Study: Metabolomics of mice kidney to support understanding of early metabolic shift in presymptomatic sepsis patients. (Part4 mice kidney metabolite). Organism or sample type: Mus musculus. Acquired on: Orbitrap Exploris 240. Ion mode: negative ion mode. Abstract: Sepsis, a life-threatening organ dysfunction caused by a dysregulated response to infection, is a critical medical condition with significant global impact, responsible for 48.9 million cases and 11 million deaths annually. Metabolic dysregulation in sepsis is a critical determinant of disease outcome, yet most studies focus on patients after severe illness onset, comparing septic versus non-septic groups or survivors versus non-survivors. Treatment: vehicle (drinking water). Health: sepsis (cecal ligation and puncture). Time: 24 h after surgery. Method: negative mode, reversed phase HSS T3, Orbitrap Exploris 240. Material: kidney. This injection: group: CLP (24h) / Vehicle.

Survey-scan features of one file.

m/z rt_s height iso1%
765.917 338 3.7e5 69
346.047 338 2.3e5 -
336.018 338 1.9e5 -
522.257 338 1.6e5 -
227.894 338 1.4e5 -
239.903 338 1.2e5 -
682.304 338 1.2e5 -
330.131 338 1.2e5 -
217.866 338 1.1e5 -
216.981 338 1.1e5 -
568.311 338 1.0e5 -
631.306 338 1.0e5 -
164.836 338 9.5e4 -
172.868 338 7.8e4 -
332.183 339 4.9e5 -
178.978 339 4.6e5 5
402.149 339 1.4e5 -
170.871 339 1.1e5 -
324.133 339 1.0e5 -
288.157 339 2.8e5 -
330.167 339 2.5e5 -
485.310 339 1.6e5 -
354.144 339 1.4e5 -
302.136 339 1.2e5 -
432.160 339 1.1e5 -
635.807 339 1.0e5 -
471.222 339 9.8e4 -
926.420 339 9.6e4 82
459.221 340 4.6e5 20
316.188 340 3.8e5 14
317.126 340 3.4e5 -
393.128 340 3.3e5 -
424.058 340 2.4e5 -
415.231 340 1.8e5 19
414.029 340 1.6e5 -
267.074 340 1.3e5 -
245.114 340 1.2e5 -
379.060 340 1.2e5 -
404.000 340 9.3e4 -
430.180 340 7.9e4 -
405.008 340 7.4e4 -
344.183 341 3.4e5 -
272.162 341 2.3e5 13
399.272 341 1.2e5 -
407.192 341 8.1e4 -
380.230 341 7.7e4 -
331.112 341 4.3e5 12
435.247 341 3.1e5 -
306.008 341 3.1e5 -
316.036 341 3.0e5 -
748.437 341 2.8e5 43
341.984 341 1.8e5 38
492.247 341 1.5e5 28
411.165 341 1.3e5 -
488.158 341 1.1e5 -
524.135 341 1.1e5 -
308.005 341 9.7e4 -
376.155 341 8.8e4 -
285.107 341 7.7e4 -
460.241 341 7.6e4 -
307.016 341 7.4e4 -
238.969 342 3.2e5 -
625.843 342 1.3e5 100
489.182 342 9.8e4 -
436.134 342 9.4e4 -
329.183 342 9.4e4 -
489.124 342 8.5e4 -
910.938 342 8.2e4 76
444.210 342 7.8e4 -
550.252 343 1.7e5 -
136.910 343 1.7e5 -
126.881 343 1.3e5 -
229.874 343 1.2e5 -
180.973 343 1.2e5 -
446.176 343 1.0e5 -
346.162 343 2.7e5 -
815.390 343 1.5e5 35
569.342 343 1.3e5 -
541.263 343 1.0e5 -
345.128 343 8.4e4 -
157.872 343 7.6e4 -
330.052 343 7.4e4 -
358.123 344 3.1e5 -
389.053 344 1.8e5 -
429.235 344 1.8e5 -
776.939 344 1.4e5 80
379.024 344 1.1e5 -
368.995 344 8.7e4 -
89.024 345 5.0e5 -
371.266 345 3.2e5 -
360.177 345 1.6e5 14
757.364 345 1.4e5 -
338.136 345 1.3e5 -
432.160 345 1.1e5 -
354.144 345 1.1e5 -
128.878 345 9.0e4 -
183.848 345 8.5e4 -
318.167 345 8.4e4 -
826.930 345 2.5e5 83
385.161 345 2.0e5 -
